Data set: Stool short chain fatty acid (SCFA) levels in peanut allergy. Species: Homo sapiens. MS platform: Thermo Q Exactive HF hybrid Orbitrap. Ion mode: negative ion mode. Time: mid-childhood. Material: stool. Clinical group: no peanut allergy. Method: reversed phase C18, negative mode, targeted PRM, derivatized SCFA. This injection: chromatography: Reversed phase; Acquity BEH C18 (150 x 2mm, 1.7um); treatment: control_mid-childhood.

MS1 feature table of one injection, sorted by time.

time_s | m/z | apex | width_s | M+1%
318 | 345.8649 | 6.7e3 | 16 | -
318 | 350.0614 | 5.4e3 | 2 | -
318 | 257.8196 | 5.5e3 | 10 | -
318 | 475.8607 | 6.5e3 | 5 | -
318 | 200.9404 | 5.2e3 | 2 | -
318 | 193.9319 | 6.3e3 | 6 | -
319 | 158.8924 | 5.4e3 | 8 | -
319 | 434.8740 | 5.2e3 | 2 | -
319 | 184.8894 | 6.1e3 | 9 | -
319 | 161.8934 | 5.5e3 | 8 | -
319 | 274.9608 | 8.5e3 | 13 | -
320 | 155.8735 | 7.1e3 | 25 | -
320 | 283.9298 | 6.4e3 | 14 | -
320 | 384.8758 | 5.7e3 | 18 | -
320 | 365.8900 | 8.3e3 | 5 | -
320 | 230.7665 | 7.6e3 | 16 | -
320 | 237.9078 | 5.4e3 | 3 | -
320 | 411.8819 | 5.3e3 | 2 | -
320 | 290.9717 | 5.6e3 | 7 | -
321 | 166.0137 | 6.6e3 | 6 | -
321 | 164.9987 | 5.7e3 | 4 | -
321 | 199.8992 | 1.3e4 | 1 | -
321 | 355.8940 | 7.2e3 | 28 | -
321 | 411.8557 | 6.5e3 | 17 | -
321 | 331.1094 | 2.7e4 | 3 | -
321 | 218.9634 | 7.1e3 | 38 | -
321 | 169.0865 | 5.3e3 | 2 | -
322 | 353.2030 | 1.2e4 | 2 | -
322 | 180.8125 | 1.0e4 | 15 | -
322 | 366.9314 | 7.2e3 | 11 | -
322 | 489.8721 | 7.2e3 | 17 | -
322 | 284.9549 | 6.4e3 | 11 | -
322 | 359.8533 | 6.2e3 | 17 | -
322 | 186.9336 | 5.7e3 | 13 | -
322 | 398.8873 | 5.7e3 | 4 | -
322 | 244.8884 | 5.4e3 | 2 | -
322 | 240.9250 | 5.4e3 | 2 | -
322 | 238.0835 | 1.3e4 | 3 | -
322 | 336.1013 | 6.4e3 | 3 | -
322 | 384.8632 | 5.7e3 | 8 | -
322 | 188.9489 | 5.4e3 | 4 | -
322 | 215.9265 | 5.4e3 | 10 | -
322 | 233.9105 | 5.3e3 | 3 | -
322 | 264.8728 | 5.1e3 | 4 | -
322 | 166.9262 | 3.2e4 | 15 | -
322 | 328.0906 | 2.2e4 | 3 | -
322 | 199.8991 | 1.4e4 | 1 | -
322 | 304.0903 | 1.2e4 | 4 | -
322 | 226.8993 | 6.6e3 | 4 | -
322 | 379.0880 | 5.7e3 | 2 | -
322 | 231.9557 | 5.2e3 | 6 | -
322 | 350.1841 | 2.1e4 | 3 | -
322 | 354.8964 | 5.7e3 | 10 | -
322 | 271.9024 | 5.7e3 | 10 | -
322 | 469.9139 | 5.7e3 | 2 | -
322 | 322.9144 | 5.5e3 | 5 | -
323 | 301.0716 | 8.9e3 | 3 | -
323 | 362.9418 | 6.8e3 | 17 | -
323 | 154.0139 | 5.4e3 | 3 | -
323 | 164.9282 | 2.8e4 | 5 | -
323 | 235.8617 | 1.7e4 | 16 | -
323 | 180.9293 | 1.2e4 | 16 | -
323 | 207.8775 | 7.8e3 | 21 | -
323 | 168.9056 | 6.9e3 | 5 | -
323 | 290.8740 | 5.8e3 | 5 | -
323 | 189.0166 | 5.4e3 | 4 | -
323 | 179.9808 | 5.1e3 | 4 | -
323 | 174.9143 | 2.5e4 | 15 | -
323 | 377.8583 | 7.5e3 | 29 | -
323 | 254.9268 | 7.2e3 | 22 | -
323 | 222.9063 | 6.3e3 | 29 | -
323 | 236.9124 | 6.3e3 | 2 | -
323 | 356.9416 | 5.6e3 | 8 | -
323 | 227.9669 | 7.3e3 | 15 | -
323 | 295.9059 | 6.7e3 | 17 | -
323 | 300.9861 | 5.2e3 | 2 | -
324 | 183.9128 | 7.1e3 | 3 | -
324 | 458.8628 | 5.8e3 | 4 | -
324 | 248.9098 | 7.9e3 | 16 | -
324 | 292.8707 | 5.7e3 | 8 | -
324 | 225.0621 | 6.3e3 | 7 | -
324 | 168.9197 | 6.6e3 | 18 | -
325 | 174.9976 | 2.4e4 | 3 | -
325 | 376.9046 | 7.7e3 | 4 | -
325 | 216.9372 | 5.8e3 | 2 | -
325 | 181.9265 | 5.5e3 | 4 | -
325 | 171.9406 | 5.4e3 | 7 | -
325 | 235.9902 | 1.6e4 | 8 | -
325 | 181.0158 | 1.1e4 | 7 | -
325 | 222.8860 | 6.8e3 | 23 | -
325 | 220.9129 | 6.6e3 | 9 | -
325 | 243.0103 | 6.3e3 | 8 | -
325 | 325.9071 | 5.7e3 | 12 | -
325 | 296.8908 | 5.5e3 | 13 | -
325 | 219.8626 | 5.5e3 | 5 | -
325 | 289.8908 | 5.3e3 | 3 | -
326 | 173.1179 | 6.1e3 | 11 | -
326 | 168.9233 | 1.6e4 | 54 | -
326 | 207.0120 | 1.0e4 | 3 | -
326 | 246.8865 | 5.2e3 | 4 | -
326 | 215.0098 | 3.1e4 | 2 | -
326 | 199.8993 | 1.5e4 | 4 | -
326 | 436.8781 | 1.2e4 | 15 | -
326 | 261.8929 | 8.3e3 | 19 | -
326 | 197.0429 | 8.0e3 | 16 | -
326 | 400.9102 | 6.9e3 | 5 | -
326 | 186.9336 | 6.8e3 | 4 | -
326 | 240.9250 | 6.6e3 | 5 | -
326 | 300.9198 | 6.6e3 | 4 | -
326 | 288.9015 | 5.2e3 | 14 | -
327 | 360.9751 | 6.2e3 | 19 | -
327 | 423.8439 | 6.1e3 | 10 | -
327 | 264.9097 | 6.0e3 | 4 | -
327 | 344.9798 | 5.6e3 | 3 | -
327 | 488.8953 | 5.6e3 | 3 | -
327 | 225.0644 | 1.8e4 | 2 | -
327 | 228.9030 | 8.7e3 | 30 | -
327 | 267.8873 | 7.8e3 | 31 | -
327 | 438.8748 | 6.3e3 | 16 | -
328 | 174.9958 | 1.8e4 | 6 | -
328 | 363.8898 | 5.4e3 | 5 | -
328 | 322.9567 | 1.2e4 | 3 | -
328 | 168.9056 | 7.4e3 | 3 | -
328 | 169.0865 | 6.8e3 | 11 | -
328 | 352.9201 | 6.7e3 | 18 | -
328 | 458.8627 | 5.9e3 | 2 | -
328 | 226.9007 | 5.8e3 | 7 | -
328 | 338.0614 | 3.2e4 | 3 | -
328 | 225.0646 | 2.1e4 | 1 | -
328 | 354.0264 | 1.7e4 | 3 | -
328 | 199.8989 | 1.4e4 | 3 | -
328 | 323.9646 | 8.1e3 | 3 | -
328 | 237.9078 | 5.6e3 | 5 | -
328 | 322.0357 | 5.2e3 | 1 | -
328 | 360.0435 | 2.5e4 | 3 | -
328 | 436.9785 | 1.4e4 | 3 | -
328 | 342.8255 | 6.4e3 | 13 | -
328 | 308.9076 | 5.3e3 | 3 | -
328 | 414.9966 | 5.2e3 | 2 | -
329 | 368.9909 | 2.6e4 | 3 | -
329 | 321.9668 | 1.3e4 | 3 | -
329 | 308.1007 | 9.0e3 | 2 | -
329 | 152.0459 | 6.8e3 | 4 | -
329 | 320.9589 | 1.4e4 | 3 | -
329 | 180.0829 | 1.2e4 | 5 | -
329 | 323.9932 | 6.3e3 | 2 | -
329 | 263.8898 | 6.0e3 | 11 | -
329 | 264.8727 | 5.2e3 | 4 | -
329 | 318.9527 | 6.9e3 | 11 | -
329 | 316.8970 | 6.0e3 | 2 | -
329 | 173.9257 | 5.5e3 | 2 | -
329 | 215.9266 | 5.2e3 | 5 | -
330 | 180.8128 | 9.2e3 | 12 | -
330 | 230.9001 | 6.6e3 | 2 | -
330 | 278.9716 | 6.3e3 | 19 | -
330 | 242.8759 | 6.9e3 | 29 | -
330 | 271.9024 | 6.1e3 | 12 | -
331 | 366.1725 | 1.2e4 | 3 | -
331 | 168.9056 | 7.2e3 | 2 | -
331 | 249.9052 | 6.6e3 | 15 | -
331 | 482.8127 | 6.1e3 | 6 | -
331 | 246.8866 | 5.2e3 | 2 | -
331 | 177.9519 | 5.1e3 | 2 | -
331 | 199.8992 | 1.2e4 | 4 | -
331 | 271.9249 | 6.1e3 | 6 | -
331 | 284.9549 | 5.6e3 | 2 | -
331 | 304.9072 | 2.0e4 | 8 | -
331 | 279.9382 | 1.9e4 | 9 | -
331 | 355.8560 | 9.6e3 | 7 | -
331 | 320.8649 | 6.5e3 | 4 | -
331 | 447.9104 | 6.0e3 | 4 | -
331 | 173.0815 | 2.6e4 | 24 | -
331 | 324.9645 | 1.6e4 | 9 | -
331 | 361.0911 | 6.3e3 | 2 | -
331 | 272.9447 | 6.1e3 | 4 | -
331 | 282.8803 | 5.9e3 | 2 | -
332 | 195.0636 | 7.3e3 | 2 | -
332 | 249.9423 | 5.6e3 | 3 | -
332 | 218.0152 | 3.0e4 | 8 | -
332 | 278.9304 | 2.0e4 | 9 | -
332 | 316.9328 | 9.0e3 | 5 | -
332 | 189.0166 | 5.7e3 | 5 | -
332 | 270.9490 | 5.7e3 | 2 | -
332 | 308.9077 | 5.6e3 | 3 | -
332 | 204.9367 | 5.5e3 | 4 | -
332 | 354.8965 | 5.4e3 | 2 | -
332 | 181.0381 | 3.4e4 | 8 | -
332 | 277.9405 | 3.3e4 | 7 | -
332 | 314.9359 | 2.3e4 | 8 | -
332 | 392.9524 | 1.7e4 | 7 | -
332 | 401.9264 | 1.1e4 | 16 | -
332 | 264.0743 | 1.1e4 | 7 | -
332 | 316.0171 | 7.6e3 | 7 | -
332 | 334.8812 | 6.8e3 | 9 | -
332 | 196.9435 | 5.4e3 | 4 | -
332 | 289.8908 | 5.2e3 | 3 | -
332 | 168.9054 | 7.1e3 | 3 | -
332 | 168.9197 | 6.3e3 | 3 | -
332 | 210.9297 | 5.3e3 | 3 | -
332 | 158.8924 | 5.2e3 | 5 | -
333 | 306.9040 | 1.3e4 | 9 | -
333 | 183.9127 | 7.8e3 | 4 | -
333 | 411.8556 | 7.4e3 | 9 | -
333 | 384.8757 | 7.1e3 | 10 | -
333 | 384.8632 | 6.7e3 | 8 | -
333 | 198.9224 | 6.4e3 | 12 | -
333 | 280.9278 | 6.4e3 | 4 | -
333 | 277.9365 | 6.0e3 | 2 | -
333 | 237.9563 | 5.1e3 | 6 | -
333 | 182.0477 | 8.2e3 | 9 | -
333 | 226.9006 | 5.1e3 | 3 | -
333 | 244.0408 | 1.3e4 | 7 | -
333 | 396.8826 | 6.6e3 | 13 | -
333 | 227.9668 | 5.8e3 | 7 | -
333 | 276.9326 | 3.3e4 | 9 | -
333 | 166.0136 | 7.2e3 | 3 | -
333 | 155.0707 | 6.4e3 | 3 | -
333 | 209.9189 | 6.3e3 | 2 | -
333 | 418.8468 | 6.0e3 | 8 | -
333 | 171.9406 | 5.8e3 | 9 | -
334 | 442.8950 | 1.1e4 | 26 | -
334 | 199.8990 | 1.1e4 | 2 | -
334 | 237.9078 | 6.7e3 | 5 | -
334 | 423.8439 | 5.9e3 | 3 | -
334 | 382.0214 | 2.1e4 | 5 | -
334 | 337.0410 | 1.2e4 | 4 | -
334 | 181.9171 | 1.1e4 | 90 | -
334 | 196.9462 | 8.7e3 | 7 | -
334 | 234.0523 | 8.5e3 | 4 | -
334 | 315.0590 | 8.1e3 | 4 | -
334 | 246.8866 | 6.0e3 | 5 | -
335 | 450.0090 | 9.1e3 | 4 | -
335 | 350.0307 | 6.6e3 | 4 | -
335 | 464.8795 | 5.7e3 | 6 | -
335 | 390.8927 | 5.1e3 | 3 | -
335 | 388.0384 | 3.1e4 | 4 | -
335 | 456.0261 | 1.0e4 | 4 | -
335 | 396.9858 | 9.8e3 | 5 | -
335 | 404.0034 | 7.8e3 | 4 | -
335 | 166.9427 | 6.9e3 | 5 | -
335 | 295.8822 | 6.7e3 | 6 | -
335 | 363.8893 | 6.1e3 | 4 | -
335 | 249.9052 | 5.6e3 | 6 | -
335 | 356.9248 | 5.6e3 | 3 | -
335 | 342.0326 | 2.9e4 | 4 | -
335 | 174.9139 | 2.3e4 | 5 | -
335 | 310.0219 | 2.1e4 | 4 | -
335 | 179.9975 | 1.8e4 | 4 | -
335 | 235.8610 | 1.4e4 | 5 | -
335 | 199.8992 | 1.1e4 | 3 | -
335 | 312.0190 | 1.1e4 | 3 | -
335 | 418.9680 | 9.9e3 | 4 | -
335 | 336.0160 | 8.0e3 | 3 | -
335 | 378.0095 | 7.1e3 | 3 | -
335 | 173.9257 | 6.9e3 | 9 | -
335 | 354.8963 | 5.7e3 | 2 | -
335 | 355.8622 | 5.6e3 | 5 | -
335 | 208.0726 | 5.4e3 | 3 | -
335 | 204.9367 | 5.1e3 | 6 | -
335 | 238.0835 | 2.5e4 | 4 | -
335 | 442.9917 | 1.3e4 | 4 | -
335 | 253.0601 | 1.3e4 | 4 | -
335 | 316.9328 | 6.8e3 | 2 | -
335 | 250.8844 | 6.0e3 | 8 | -
335 | 458.8626 | 5.3e3 | 6 | -
336 | 155.0707 | 5.8e3 | 3 | -
336 | 198.9224 | 5.7e3 | 2 | -
337 | 332.9327 | 5.8e3 | 7 | -
337 | 379.2109 | 5.2e3 | 2 | -
337 | 339.9100 | 1.0e4 | 11 | -
337 | 401.8835 | 5.5e3 | 5 | -
337 | 192.9708 | 7.2e3 | 31 | -
337 | 320.8648 | 7.0e3 | 3 | -
337 | 376.9046 | 5.3e3 | 3 | -
337 | 206.0570 | 5.2e3 | 4 | -
337 | 151.0118 | 5.2e3 | 8 | -
337 | 232.7642 | 6.1e3 | 3 | -
337 | 207.0511 | 5.9e3 | 11 | -
337 | 244.8884 | 5.2e3 | 1 | -
337 | 248.9098 | 5.1e3 | 2 | -
338 | 230.9001 | 6.6e3 | 4 | -
338 | 354.8984 | 5.5e3 | 5 | -
338 | 174.9967 | 2.3e4 | 8 | -
338 | 181.0161 | 1.1e4 | 11 | -
338 | 261.8928 | 6.6e3 | 9 | -
338 | 329.1375 | 7.1e3 | 2 | -
338 | 168.9057 | 6.3e3 | 6 | -
339 | 410.8132 | 6.3e3 | 6 | -
339 | 375.1429 | 5.5e3 | 1 | -
339 | 346.1164 | 1.3e4 | 4 | -
339 | 339.9124 | 8.3e3 | 9 | -
339 | 168.9197 | 6.2e3 | 4 | -
339 | 271.9249 | 6.1e3 | 3 | -
339 | 158.8924 | 5.1e3 | 2 | -
339 | 268.0945 | 3.3e4 | 3 | -
339 | 254.9419 | 6.5e3 | 5 | -
339 | 350.9245 | 1.2e4 | 8 | -
339 | 199.8992 | 1.1e4 | 4 | -
339 | 180.8122 | 9.6e3 | 9 | -
339 | 287.9132 | 7.3e3 | 11 | -
339 | 209.9189 | 6.5e3 | 4 | -
339 | 308.9076 | 6.0e3 | 5 | -
340 | 276.9225 | 6.3e3 | 2 | -
340 | 324.9087 | 7.8e3 | 29 | -
340 | 294.9539 | 1.8e4 | 24 | -
340 | 187.8885 | 9.7e3 | 33 | -
340 | 183.9128 | 7.7e3 | 5 | -
341 | 178.8150 | 3.2e4 | 91 | -
341 | 264.9349 | 1.8e4 | 67 | -
341 | 297.9624 | 8.5e3 | 2 | -
341 | 414.8907 | 8.4e3 | 5 | -
341 | 207.9845 | 8.0e3 | 11 | -
341 | 228.9637 | 7.8e3 | 3 | -
341 | 300.9198 | 6.5e3 | 6 | -
341 | 178.9938 | 6.2e3 | 4 | -
341 | 166.0137 | 6.2e3 | 6 | -
341 | 181.9468 | 6.1e3 | 2 | -
341 | 156.9151 | 5.4e3 | 11 | -
341 | 270.1262 | 2.6e4 | 4 | -
341 | 198.1286 | 1.1e4 | 1 | -
341 | 202.9608 | 8.8e3 | 37 | -
341 | 259.9197 | 8.4e3 | 31 | -
341 | 288.9151 | 8.0e3 | 4 | -
341 | 243.0112 | 7.7e3 | 11 | -
341 | 158.0145 | 7.6e3 | 4 | -
341 | 294.9706 | 7.2e3 | 1 | -
341 | 185.0427 | 7.0e3 | 7 | -
341 | 155.8734 | 5.6e3 | 3 | -
341 | 379.9226 | 1.6e4 | 11 | -
341 | 294.8857 | 1.3e4 | 4 | -
341 | 488.8954 | 1.1e4 | 3 | -
341 | 332.9227 | 1.1e4 | 6 | -
341 | 362.9418 | 7.6e3 | 6 | -
341 | 324.9431 | 7.3e3 | 30 | -
341 | 242.8770 | 7.2e3 | 3 | -
341 | 310.8584 | 5.7e3 | 3 | -
342 | 187.9342 | 8.6e3 | 8 | -
342 | 392.8707 | 6.1e3 | 3 | -
342 | 395.9094 | 1.3e4 | 32 | -
342 | 352.9200 | 8.5e3 | 2 | -
342 | 317.9519 | 1.9e4 | 29 | -
342 | 178.0587 | 1.4e4 | 2 | -
342 | 288.9539 | 2.0e4 | 6 | -
342 | 199.0583 | 1.2e4 | 3 | -
342 | 288.1117 | 1.2e4 | 2 | -
343 | 311.9350 | 3.2e4 | 6 | -
343 | 174.9146 | 3.0e4 | 6 | -
343 | 407.9914 | 2.4e4 | 6 | -
343 | 275.9065 | 1.7e4 | 3 | -
343 | 322.9048 | 1.3e4 | 6 | -
343 | 262.0763 | 1.2e4 | 3 | -
343 | 366.9893 | 1.2e4 | 2 | -
343 | 342.9482 | 1.2e4 | 5 | -
343 | 323.9385 | 3.0e4 | 9 | -
343 | 279.0006 | 2.9e4 | 7 | -
343 | 343.0072 | 1.9e4 | 7 | -
343 | 265.0947 | 1.7e4 | 3 | -
343 | 372.9969 | 1.5e4 | 2 | -
343 | 318.9531 | 1.5e4 | 2 | -
343 | 218.9703 | 1.3e4 | 3 | -
343 | 338.0047 | 1.2e4 | 5 | -
343 | 483.0412 | 1.1e4 | 2 | -
343 | 340.0035 | 2.2e4 | 4 | -
343 | 159.0656 | 2.0e4 | 8 | -
343 | 155.0307 | 1.9e4 | 4 | -
343 | 250.9651 | 1.5e4 | 12 | -
343 | 222.9616 | 1.2e4 | 4 | -
344 | 301.1239 | 2.4e4 | 7 | -
344 | 291.9563 | 2.3e4 | 7 | -
344 | 373.9059 | 1.3e4 | 5 | -
344 | 182.9211 | 2.8e4 | 6 | -
344 | 179.0649 | 2.2e4 | 4 | -
344 | 308.9169 | 2.0e4 | 34 | -
344 | 196.3433 | 1.6e4 | 6 | -
344 | 153.0631 | 2.9e4 | 5 | -
344 | 174.9960 | 2.8e4 | 8 | -
344 | 282.0737 | 2.3e4 | 7 | -
344 | 176.0460 | 2.1e4 | 6 | -
344 | 197.8121 | 1.7e4 | 6 | -
344 | 333.0516 | 1.7e4 | 5 | -
345 | 295.9827 | 3.1e4 | 5 | -
345 | 471.9574 | 2.1e4 | 6 | -
345 | 447.0533 | 2.0e4 | 5 | -
345 | 462.8795 | 1.7e4 | 5 | -
345 | 445.0528 | 2.9e4 | 4 | -
345 | 273.0926 | 2.9e4 | 4 | -
345 | 292.0251 | 2.3e4 | 5 | -
345 | 174.9154 | 2.0e4 | 2 | -
345 | 316.8878 | 1.9e4 | 7 | -
345 | 356.9415 | 1.8e4 | 2 | -
345 | 428.1091 | 1.7e4 | 5 | -
345 | 305.9182 | 1.7e4 | 69 | -
345 | 181.0159 | 1.6e4 | 15 | -
345 | 292.0345 | 1.6e4 | 5 | -
345 | 322.8874 | 1.5e4 | 68 | -
345 | 298.9439 | 2.8e4 | 10 | -
345 | 450.0721 | 2.5e4 | 5 | -
345 | 278.0900 | 2.4e4 | 5 | -
345 | 350.9245 | 1.8e4 | 5 | -
345 | 235.9900 | 1.7e4 | 4 | -
